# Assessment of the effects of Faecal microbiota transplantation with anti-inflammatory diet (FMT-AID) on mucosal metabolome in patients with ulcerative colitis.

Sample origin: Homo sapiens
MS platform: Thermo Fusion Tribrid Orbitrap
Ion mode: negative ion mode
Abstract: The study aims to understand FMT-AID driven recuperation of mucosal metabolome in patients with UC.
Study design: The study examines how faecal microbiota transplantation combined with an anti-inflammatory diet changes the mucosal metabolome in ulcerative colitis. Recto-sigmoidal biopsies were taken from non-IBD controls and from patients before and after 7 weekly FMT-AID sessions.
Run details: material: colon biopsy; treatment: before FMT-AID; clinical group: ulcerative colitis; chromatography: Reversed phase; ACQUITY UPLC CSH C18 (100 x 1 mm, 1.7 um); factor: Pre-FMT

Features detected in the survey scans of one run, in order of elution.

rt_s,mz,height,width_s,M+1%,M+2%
508,171.1026,1.2e5,11,9,-
508,243.1239,7.4e4,11,16,-
508,814.3850,3.1e4,11,-,-
508,237.1134,2.8e4,12,-,-
508,381.1070,2.4e4,9,-,-
508,203.1290,2.0e4,18,-,-
508,213.0744,1.9e4,11,-,-
508,375.1452,1.9e4,7,-,-
508,289.1294,1.7e4,9,-,-
510,245.1396,4.8e4,9,-,-
510,452.1500,3.8e4,14,23,-
510,295.1190,1.7e4,12,-,-
510,255.1240,1.3e4,69,-,-
510,203.4987,1.2e4,46,-,-
510,236.0256,9.6e3,62,-,-
510,331.1302,8.6e3,11,-,-
512,222.0773,1.1e5,34,15,-
512,211.0976,2.9e4,14,-,-
512,273.1710,2.0e4,14,-,-
512,162.0560,1.9e4,9,-,-
512,239.0928,1.7e4,25,-,-
512,266.0180,1.6e4,94,-,-
512,375.1663,1.0e4,9,-,-
512,238.9130,1.0e4,25,-,-
512,195.0491,6.9e3,14,-,-
512,237.0618,6.9e3,12,-,-
514,193.0870,7.5e4,7,-,-
514,304.9142,5.0e4,53,-,-
514,772.3379,4.9e4,21,39,-
514,677.3412,3.6e4,7,-,-
514,267.1241,2.2e4,11,-,-
514,280.9385,1.1e4,36,-,-
514,385.1383,1.1e4,9,-,-
514,576.8641,1.0e4,37,-,-
514,406.1973,9.3e3,9,-,-
514,205.0871,9.2e3,46,-,-
514,161.9355,8.4e3,21,-,-
514,138.9874,8.4e3,30,-,-
514,179.0714,8.4e3,11,-,-
514,297.0364,8.3e3,82,-,-
514,248.0776,7.7e3,34,-,-
514,166.9750,7.3e3,18,-,-
514,139.0399,7.2e3,48,-,-
514,281.1033,6.8e3,16,-,-
515,694.1737,2.6e4,14,-,-
515,275.1502,2.4e4,11,-,-
515,466.2924,2.2e4,11,-,-
515,209.0949,1.5e4,50,-,-
515,119.9468,1.4e4,53,-,-
515,164.9569,1.3e4,53,-,-
515,286.0948,1.2e4,7,-,-
515,130.9283,1.2e4,14,-,-
515,385.6652,8.8e3,12,-,-
515,102.0195,8.5e3,32,-,-
515,329.1608,7.0e3,11,-,-
517,199.0976,1.2e5,11,-,-
517,214.1449,1.2e5,7,-,-
517,266.0362,3.9e4,126,-,-
517,367.2128,3.2e4,9,-,-
517,244.9717,1.9e4,43,-,-
517,273.1346,1.8e4,16,-,-
517,335.8911,1.4e4,41,-,-
517,397.1508,1.3e4,12,-,-
517,300.0992,1.1e4,16,-,-
517,251.0309,1.1e4,87,-,-
517,138.0276,1.1e4,32,-,-
517,102.9486,9.1e3,41,-,-
517,288.1278,8.9e3,11,-,-
517,229.1082,7.0e3,14,-,-
519,173.1183,1.1e5,9,-,-
519,172.9914,8.6e4,100,9,-
519,297.1134,6.0e4,7,-,-
519,343.2128,3.8e4,28,24,-
519,315.1604,3.6e4,7,-,-
519,91.0136,3.0e4,12,-,-
519,316.2131,2.8e4,12,-,-
519,185.0383,2.3e4,96,-,-
519,671.3089,1.8e4,9,-,-
519,102.9333,1.7e4,87,-,-
519,341.1242,1.3e4,11,-,-
519,349.9068,1.1e4,41,-,-
519,207.9676,8.3e3,34,-,-
519,145.9416,8.2e3,18,-,-
519,183.0663,8.1e3,20,-,-
519,193.9917,7.1e3,21,-,-
521,277.1083,7.6e4,9,17,-
521,90.9940,5.3e4,25,-,-
521,405.1921,4.4e4,9,-,-
521,193.0354,2.7e4,162,-,-
521,129.9362,1.9e4,84,-,-
521,301.1196,1.3e4,9,-,-
521,268.9548,1.1e4,37,-,-
521,397.0614,1.1e4,14,-,-
521,329.1146,1.0e4,9,-,-
521,116.9145,9.5e3,41,-,-
521,240.0751,9.5e3,37,-,-
521,100.9223,8.4e3,34,-,-
521,303.9137,7.1e3,16,-,-
523,171.0121,7.2e4,98,-,-
523,178.0509,5.8e4,16,-,-
523,152.0352,5.4e4,27,-,-
523,157.0117,5.0e4,55,-,-
523,91.0130,4.6e4,34,-,-
523,283.1190,3.2e4,9,-,-
523,154.9740,2.8e4,114,-,-
523,514.8935,2.2e4,44,-,-
523,189.9315,2.0e4,87,-,-
523,322.8869,1.9e4,59,-,-
523,560.2763,1.8e4,7,-,-
523,174.0020,1.5e4,52,-,-
523,241.1084,1.4e4,12,-,-
523,243.9470,1.4e4,50,-,-
523,361.2235,1.4e4,11,-,-
523,218.9723,1.1e4,44,-,-
523,134.0610,1.1e4,11,-,-
523,459.1661,9.3e3,14,-,-
523,233.9307,8.7e3,18,-,-
523,285.1346,8.3e3,18,-,-
523,197.0432,8.3e3,34,-,-
523,256.9553,7.9e3,18,-,-
524,190.9284,8.9e4,86,-,-
524,378.9185,8.5e4,52,-,-
524,403.1764,8.3e4,7,25,-
524,258.1712,7.7e4,7,-,-
524,372.9016,3.4e4,52,-,-
524,440.8891,2.8e4,46,-,-
524,227.1290,2.7e4,23,-,-
524,420.1666,2.7e4,7,-,-
524,489.1225,2.6e4,7,-,-
524,238.9318,2.1e4,48,-,-
524,294.9538,1.8e4,52,-,-
524,347.2441,1.6e4,9,-,-
524,300.0345,1.4e4,41,-,-
524,130.9288,1.2e4,14,-,-
524,130.9468,1.0e4,12,-,-
524,223.0284,9.3e3,7,-,-
524,286.9699,9.2e3,41,-,-
524,167.0713,9.0e3,30,-,-
524,222.9502,7.6e3,21,-,-
524,110.0246,7.3e3,20,-,-
524,324.8824,7.1e3,12,-,-
524,246.5769,7.0e3,27,-,-
526,347.1978,5.7e4,7,-,-
526,146.9232,5.6e4,84,-,-
526,194.9243,4.0e4,86,-,-
526,243.0334,2.9e4,96,-,-
526,393.2034,2.2e4,7,-,-
526,285.1135,2.2e4,16,-,-
526,393.1486,1.7e4,12,-,-
526,368.8898,1.2e4,39,-,-
526,458.8619,1.1e4,43,-,-
526,187.0400,1.1e4,9,-,-
526,211.9181,8.9e3,85,-,-
528,470.2300,4.7e4,7,-,-
528,212.0024,2.0e4,69,-,-
528,342.0984,1.9e4,30,-,-
528,233.0573,1.8e4,101,-,-
528,207.0662,1.5e4,16,-,-
528,173.5395,1.2e4,11,-,-
528,374.9067,1.1e4,36,-,-
528,246.0624,9.7e3,62,-,-
528,243.1603,7.4e3,14,-,-
530,223.0953,6.9e4,9,-,-
530,202.9971,5.5e4,107,-,-
530,299.0530,1.7e4,34,-,-
530,148.9389,1.3e4,71,-,-
530,285.0658,1.2e4,7,-,-
530,289.1561,1.2e4,7,-,-
530,381.1922,1.1e4,43,-,-
530,174.9606,8.6e3,25,-,-
531,129.9756,6.7e4,55,-,-
531,140.9860,6.4e4,137,-,-
531,91.0127,4.0e4,12,-,-
531,317.1971,2.5e4,7,-,-
531,265.1083,2.2e4,16,-,-
531,427.2342,2.2e4,11,-,-
531,257.1661,2.2e4,23,-,-
531,104.9537,2.1e4,59,-,-
531,379.1878,1.7e4,11,-,-
531,387.2390,1.5e4,27,-,-
531,218.9824,1.3e4,53,-,-
531,180.8996,1.0e4,50,-,-
531,266.0532,9.5e3,21,-,-
531,218.9634,9.3e3,39,-,-
531,371.9011,8.6e3,37,-,-
531,231.1603,7.6e3,23,-,-
533,294.9860,1.0e5,14,-,-
533,248.9804,8.9e4,12,-,-
533,407.2077,6.1e4,9,-,-
533,384.9355,3.7e4,50,-,-
533,246.0750,2.8e4,69,-,-
533,173.9261,2.7e4,69,-,-
533,185.1183,2.6e4,11,-,-
533,364.1882,2.3e4,7,-,-
533,191.9463,2.2e4,66,-,-
533,326.9035,1.9e4,73,-,-
533,215.9218,1.7e4,55,-,-
533,508.8766,1.7e4,43,-,-
533,416.1983,1.1e4,18,-,-
533,359.2077,1.0e4,37,-,-
533,259.9339,9.8e3,41,-,-
533,237.0770,8.7e3,11,-,-
533,238.0776,8.0e3,20,-,-
533,109.0293,7.3e3,23,-,-
535,299.0311,7.7e4,43,-,-
535,378.2037,4.2e4,5,-,-
535,91.0018,3.3e4,20,-,-
535,429.2133,2.9e4,7,-,-
535,198.9316,2.8e4,73,-,-
535,91.0113,2.1e4,28,-,-
535,273.1710,2.0e4,28,-,-
535,355.1764,1.6e4,11,-,-
535,330.8993,1.5e4,64,-,-
535,289.1659,1.4e4,11,-,-
535,390.8744,1.4e4,46,-,-
535,229.1446,1.3e4,48,-,-
535,183.1026,1.3e4,101,-,-
535,300.9023,1.3e4,48,-,-
535,415.1874,1.2e4,12,-,-
535,224.0565,7.8e3,16,-,-
537,339.1815,1.1e5,7,-,-
537,192.9288,1.1e5,84,-,-
537,239.1290,6.4e4,7,-,-
537,223.0977,6.4e4,11,20,-
537,405.1921,5.5e4,7,-,-
537,375.1581,4.8e4,5,-,-
537,240.0515,3.2e4,14,-,-
537,638.2757,3.1e4,9,35,-
537,452.9229,2.1e4,48,-,-
537,259.1818,1.7e4,7,-,-
537,285.0731,1.6e4,7,-,-
537,413.2184,1.6e4,21,-,-
537,394.8911,1.5e4,48,-,-
537,302.1975,1.3e4,11,-,-
537,224.0619,1.0e4,34,-,-
537,188.9864,8.9e3,46,-,-
537,288.9366,8.8e3,18,-,-
537,303.2179,8.8e3,14,-,-
537,176.9519,8.1e3,16,-,-
539,316.9480,8.9e4,52,-,-
539,470.2220,6.4e4,7,-,-
539,446.9060,3.5e4,50,-,-
539,231.0516,3.1e4,99,-,-
539,656.2864,2.8e4,11,39,-
539,258.9160,2.4e4,77,-,-
539,213.0153,2.1e4,53,-,-
539,443.2289,1.4e4,18,-,-
539,708.1893,1.4e4,7,-,-
539,301.2022,1.3e4,16,-,-
539,260.9023,1.3e4,52,-,-
539,415.1972,1.2e4,9,-,-
539,116.9421,8.1e3,37,-,-
539,266.9192,8.0e3,16,-,-
540,450.2071,4.7e4,7,27,-
540,91.0130,4.6e4,30,-,-
540,154.9904,4.2e4,9,-,-
540,213.1133,3.5e4,11,-,-
540,166.0509,2.9e4,16,-,-
540,236.0929,2.8e4,25,-,-
540,342.2288,1.9e4,11,-,-
540,232.9148,1.7e4,52,-,-
540,418.2812,1.7e4,7,-,-
540,283.1041,1.5e4,9,-,-
540,266.5379,1.1e4,106,-,-
540,248.0726,1.0e4,43,-,-
540,539.2499,9.4e3,7,-,-
540,520.9107,9.0e3,34,-,-
540,181.0870,7.2e3,28,-,-
542,272.1869,8.6e4,7,-,-
542,353.1608,6.3e4,5,-,-
542,395.1826,6.1e4,5,-,-
542,253.1083,5.5e4,9,-,-
542,209.0820,3.5e4,9,-,-
542,225.1133,2.6e4,14,-,-
542,287.1502,2.5e4,14,-,-
542,376.2342,2.4e4,7,-,-
542,195.0663,1.7e4,27,-,-
542,262.9119,1.7e4,73,-,-
542,176.9603,1.3e4,78,-,-
544,418.2350,8.9e4,7,-,-
544,483.2349,7.3e4,7,-,-
544,372.2294,6.4e4,5,-,-
544,504.1811,3.1e4,5,-,-
544,283.1553,2.1e4,16,-,-
544,605.2987,1.8e4,9,-,-
544,112.9989,1.7e4,48,-,-
544,306.9193,1.5e4,48,-,-
544,114.9897,1.3e4,149,-,-
544,591.3196,1.2e4,20,-,-
544,320.8865,1.1e4,50,-,-
544,341.1608,9.9e3,9,-,-
546,385.2233,7.5e4,9,-,-
546,640.2911,3.5e4,11,36,-
546,328.9039,3.2e4,54,-,-
546,179.0713,2.4e4,12,-,-
546,417.2132,2.4e4,7,-,-
546,565.3233,2.3e4,12,-,-
546,257.0491,2.2e4,61,-,-
546,589.3035,1.7e4,25,-,-
546,299.9192,1.5e4,70,-,-
546,453.2862,1.4e4,11,-,-
546,395.1646,1.3e4,14,-,-
546,136.8916,1.2e4,11,-,-
546,215.0514,9.0e3,7,-,-
546,269.2124,7.7e3,36,-,-
547,169.0869,7.8e4,14,-,-
547,298.1450,5.2e4,7,-,-
547,260.9164,3.9e4,77,-,-
547,235.0977,2.4e4,11,-,-
547,423.2965,1.6e4,11,-,-
547,287.6119,1.6e4,57,-,-
547,607.3144,1.4e4,9,-,-
547,281.1760,1.4e4,7,-,-
547,162.9823,1.2e4,277,-,-
547,160.9766,1.2e4,151,-,-
547,328.8897,8.4e3,39,-,-
549,325.1660,7.7e4,11,19,-
549,473.2395,6.5e4,7,-,-
549,158.9785,5.8e4,89,-,-
549,475.1977,3.9e4,9,-,-
549,491.2864,3.0e4,12,-,-
549,226.9661,2.3e4,82,-,-
549,148.9187,2.2e4,86,-,-
549,203.1289,2.2e4,18,-,-
549,255.0727,2.2e4,11,-,-
549,143.0712,1.9e4,243,-,-
549,289.0695,1.9e4,7,-,-
549,388.2707,1.9e4,7,-,-
549,396.8913,1.8e4,50,-,-
549,271.1553,1.8e4,48,-,-
549,267.0877,1.7e4,21,-,-
549,423.2869,1.6e4,11,-,-
549,552.3675,1.4e4,34,-,-
549,224.0565,1.4e4,11,-,-
549,357.1920,1.2e4,41,-,-
549,257.9191,1.1e4,36,-,-
549,609.3302,9.9e3,7,-,-
549,373.2597,8.6e3,18,-,-
549,398.8868,8.1e3,27,-,-
551,237.1134,9.8e4,7,-,-
551,173.1183,7.9e4,9,-,-
551,431.1713,7.7e4,7,-,-
551,419.1844,7.0e4,9,-,-
551,102.9566,6.0e4,55,-,-
551,446.2034,5.5e4,9,-,-
551,291.1601,4.8e4,9,-,-
551,371.2440,2.9e4,22,-,-
551,409.1998,2.6e4,7,-,-
551,353.1971,2.4e4,9,-,-
551,625.2622,2.3e4,12,-,-
551,489.1771,1.8e4,7,-,-
551,257.1760,1.7e4,20,-,-
551,261.1498,1.0e4,12,-,-
553,227.1290,8.1e4,15,17,-
553,241.1446,4.8e4,12,-,-
553,225.1497,3.9e4,7,-,-
553,199.1340,2.3e4,14,-,-
553,211.1340,2.1e4,15,-,-
553,357.0619,1.9e4,7,-,-
553,297.1709,1.7e4,32,-,-
553,259.1553,1.5e4,36,-,-
553,367.1587,1.1e4,34,-,-
553,359.2078,1.1e4,11,-,-
553,315.1815,1.1e4,9,-,-
555,411.2390,1.2e5,7,24,-
555,289.1059,7.6e4,7,-,-
555,357.0933,5.3e4,7,-,-
555,230.9970,4.8e4,80,-,-
555,375.2754,1.1e4,11,-,-
555,213.1497,1.0e4,9,-,-
556,417.1896,5.0e4,7,-,-
556,409.2234,4.4e4,11,-,-
556,335.1016,4.2e4,9,-,-
556,331.1916,3.4e4,9,-,-
556,297.1346,3.3e4,7,-,-
556,399.2025,3.2e4,9,-,-
556,319.1164,2.1e4,7,-,-
556,221.1184,1.9e4,20,-,-
556,257.1396,1.8e4,18,-,-
556,413.2547,1.6e4,22,-,-
556,201.0557,1.6e4,7,-,-
556,238.0776,1.2e4,38,-,-
556,514.2787,1.1e4,27,-,-
556,213.9639,1.1e4,64,-,-
558,380.2211,1.3e5,7,14,-
558,299.1654,1.0e5,15,18,14
558,286.2026,7.5e4,11,-,-
558,272.1869,6.1e4,9,-,-
558,294.1842,4.8e4,7,-,-
558,431.2288,4.8e4,7,-,-
558,230.1221,3.8e4,7,-,-
558,437.2160,3.0e4,12,-,-
558,476.1976,2.8e4,12,-,-
558,451.2316,2.5e4,11,-,-
558,335.2077,2.5e4,7,-,-
558,509.2884,2.0e4,25,-,-
558,415.2338,1.7e4,7,-,-
558,189.1284,1.5e4,7,-,-
558,830.5930,1.4e4,18,-,-
558,405.2052,1.3e4,16,-,-
